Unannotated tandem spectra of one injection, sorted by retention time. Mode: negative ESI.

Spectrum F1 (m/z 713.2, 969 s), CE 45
- dominant, 70-100%: 713.2
- major, 30-70%: 669.2
- minor, 10-30%: 133.2,270.3,152.7,202.3,196.6,210.6,618.5,113.8,374.6,250.8,284.9,260.1

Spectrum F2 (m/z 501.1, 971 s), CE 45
- dominant, 70-100%: 501.1
- major, 30-70%: 118.0,239.3,266.7,447.1,260.1,254.3
- minor, 10-30%: 256.9,153.0,165.9,117.2,191.2,148.9

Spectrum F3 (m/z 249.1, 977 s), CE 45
- dominant, 70-100%: 100.2,108.4,190.2,243.8,134.3,176.5

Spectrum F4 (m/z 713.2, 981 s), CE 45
- dominant, 70-100%: 713.2
- major, 30-70%: 669.2
- minor, 10-30%: 186.6,653.1,239.7,132.8,578.6,143.3,118.7,426.9,174.2,112.9,449.3,275.8,124.7,502.7,135.6,364.3

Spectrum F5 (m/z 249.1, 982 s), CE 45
- dominant, 70-100%: 125.5,108.8,177.9,203.8
- major, 30-70%: 159.8

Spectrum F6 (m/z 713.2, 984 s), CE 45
- dominant, 70-100%: 713.2
- major, 30-70%: 485.3,422.4
- minor, 10-30%: 548.5,177.6,319.1,152.7,266.1,399.3,267.4,429.9,258.4,682.9,132.5,263.0,141.6,330.2,141.9

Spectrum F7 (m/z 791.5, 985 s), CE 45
- dominant, 70-100%: 791.5
- major, 30-70%: 789.2,233.0,591.5,112.6,211.5,125.2,451.3,497.7,268.8,661.9,228.2,178.9,622.7,278.9,557.7,197.1,207.4

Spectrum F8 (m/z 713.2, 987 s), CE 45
- dominant, 70-100%: 713.2
- minor, 10-30%: 343.9,215.8,139.1,164.4,487.3,522.1,190.1,138.9

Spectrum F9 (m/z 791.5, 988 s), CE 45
- dominant, 70-100%: 789.2
- major, 30-70%: 744.2,668.1,522.3,241.1,212.8,220.9,374.2,408.9,129.9,646.2,154.5,166.5,412.3,288.9,332.5,764.4,221.7

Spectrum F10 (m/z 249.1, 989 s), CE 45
- dominant, 70-100%: 249.1
- major, 30-70%: 112.0,117.6,196.5,241.0,132.7,192.4,249.5,221.5

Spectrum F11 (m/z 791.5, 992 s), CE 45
- dominant, 70-100%: 789.2
- major, 30-70%: 791.5,188.9,649.1,229.2,596.7,153.9,756.8,124.7,118.1,681.0,709.4,280.6,233.9,210.6,191.5,111.3,331.8

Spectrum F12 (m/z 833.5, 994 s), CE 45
- dominant, 70-100%: 833.5
- minor, 10-30%: 152.1,107.9,195.5,124.3,100.0,153.1,264.2,242.3,258.7,234.9,339.7,289.2,244.1,157.8

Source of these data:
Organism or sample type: Hevea confusa
MS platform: Thermo LTQ XL
Study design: Latex lipidomes of six Hevea species and varieties were compared to find lipid differences that may underlie latex properties. H. brasiliensis was compared with related Hevea species, using three biological replicates per sample.
Preparation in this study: Latex extracted with chloroform then methanol, with LPC 18:1-d7 internal standard. UltiMate 3000 with C18 column, LTQ Orbitrap XL, positive and negative modes. MS-DIAL processing.
Material: latex
Method: negative mode, reversed phase C18
Sample: species: H. confusa; sample source: Latex
Data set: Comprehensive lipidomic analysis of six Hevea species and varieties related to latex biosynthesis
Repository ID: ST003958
